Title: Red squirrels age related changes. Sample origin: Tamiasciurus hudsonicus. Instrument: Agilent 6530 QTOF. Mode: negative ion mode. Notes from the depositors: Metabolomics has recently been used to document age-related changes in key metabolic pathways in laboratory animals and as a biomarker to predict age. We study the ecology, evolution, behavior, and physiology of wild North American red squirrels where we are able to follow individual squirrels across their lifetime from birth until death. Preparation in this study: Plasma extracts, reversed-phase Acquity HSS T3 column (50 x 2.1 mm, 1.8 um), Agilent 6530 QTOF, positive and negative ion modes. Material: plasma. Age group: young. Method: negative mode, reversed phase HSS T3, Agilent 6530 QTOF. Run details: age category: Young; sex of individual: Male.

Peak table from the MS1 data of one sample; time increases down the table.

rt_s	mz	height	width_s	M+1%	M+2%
1095	285.126	7.4e3	18	17	-
1095	331.192	3.6e3	5	27	-
1098	339.102	6.9e3	5	27	-
1098	248.961	1.8e3	22	-	-
1098	333.206	6.3e3	6	22	-
1098	281.136	2.6e3	5	20	-
1098	265.851	1.6e3	15	-	-
1099	255.160	2.4e3	5	-	-
1099	331.244	1.3e3	5	25	-
1100	405.249	1.9e3	5	-	-
1100	651.341	1.3e3	9	-	-
1101	335.221	2.5e3	5	25	-
1101	381.227	1.7e3	5	-	-
1101	327.218	1.6e3	5	23	-
1102	690.316	4.8e3	28	39	-
1102	637.357	2.6e3	5	39	-
1102	431.230	1.4e3	5	22	-
1102	242.945	1.8e3	23	-	-
1103	541.338	5.8e3	5	37	9
1103	531.308	2.2e3	5	43	48
1103	325.201	1.4e3	6	-	-
1105	134.865	2.0e3	154	-	-
1107	682.151	2.2e3	6	-	-
1107	650.140	2.0e3	6	49	41
1108	242.949	1.4e3	3	-	-
1109	221.843	1.3e3	57	-	-
1109	265.852	1.9e3	26	-	-
1110	257.819	3.0e3	57	-	-
1110	217.865	1.9e3	15	-	-
1110	233.862	1.8e3	17	-	-
1110	219.847	2.1e3	35	-	-
1111	279.866	1.4e3	30	-	-
1111	267.849	1.4e3	14	-	-
1111	650.259	4.2e3	12	32	19
1111	361.187	2.2e3	8	25	-
1111	201.889	2.0e3	33	-	-
1111	645.239	1.7e3	12	-	-
1111	203.885	1.6e3	10	-	-
1111	651.274	1.4e3	3	-	-
1112	572.243	6.1e3	13	36	51
1112	213.150	3.9e3	5	12	-
1112	491.192	2.1e3	6	-	-
1112	640.230	2.0e3	12	39	40
1112	319.961	1.5e3	4	-	-
1113	333.205	4.4e3	4	27	-
1113	481.165	1.4e3	5	-	-
1113	561.233	5.4e3	5	36	9
1113	644.243	2.8e3	12	-	-
1113	273.207	1.8e3	4	-	-
1113	336.178	1.6e3	6	-	-
1114	402.286	5.4e3	6	27	6
1114	584.274	2.6e3	12	35	-
1114	179.180	2.0e3	4	-	-
1114	614.209	1.6e3	11	49	-
1114	368.189	1.5e3	5	31	-
1114	300.200	7.3e3	5	22	-
1114	162.839	4.0e3	16	-	-
1115	535.131	4.3e3	5	49	21
1115	950.495	3.1e3	5	58	24
1115	164.836	1.4e3	14	-	-
1115	153.868	1.3e3	8	-	-
1115	494.165	1.3e3	7	-	-
1115	972.478	8.7e3	5	53	25
1115	504.192	4.3e3	5	26	-
1115	535.127	4.1e3	6	51	21
1115	893.395	3.1e3	4	56	26
1115	518.291	2.3e3	9	-	-
1115	565.161	1.7e3	6	-	-
1116	160.842	4.4e3	14	-	-
1116	459.203	3.3e3	5	23	-
1116	345.193	2.0e3	11	-	-
1116	229.180	1.9e3	6	-	-
1116	449.176	1.6e3	5	25	-
1116	170.870	1.3e3	46	-	-
1116	493.162	5.0e3	6	-	-
1116	571.178	2.5e3	6	-	-
1116	495.161	1.7e3	6	-	-
1117	267.114	3.3e3	7	25	-
1119	215.869	2.4e3	50	-	-
1119	219.849	1.9e3	5	-	-
1119	279.867	1.6e3	83	-	-
1119	235.858	1.3e3	48	-	-
1120	651.337	4.5e3	5	39	13
1120	303.218	1.5e3	5	-	-
1120	125.873	1.3e3	79	-	-
1121	271.835	1.6e3	46	-	-
1121	283.154	1.5e3	5	-	-
1123	313.237	2.0e3	6	-	-
1124	269.839	1.7e3	47	-	-
1125	219.848	1.7e3	41	-	-
1126	333.193	6.1e3	6	26	-
1126	541.338	5.4e3	5	34	9
1126	265.853	1.4e3	25	-	-
1126	345.192	5.9e3	5	22	6
1126	475.286	4.8e3	5	29	-
1126	531.308	2.0e3	5	-	-
1126	665.390	1.4e3	5	-	-
1126	321.077	1.4e3	6	-	-
1126	433.190	1.3e3	4	-	-
1129	353.233	1.5e3	5	-	-
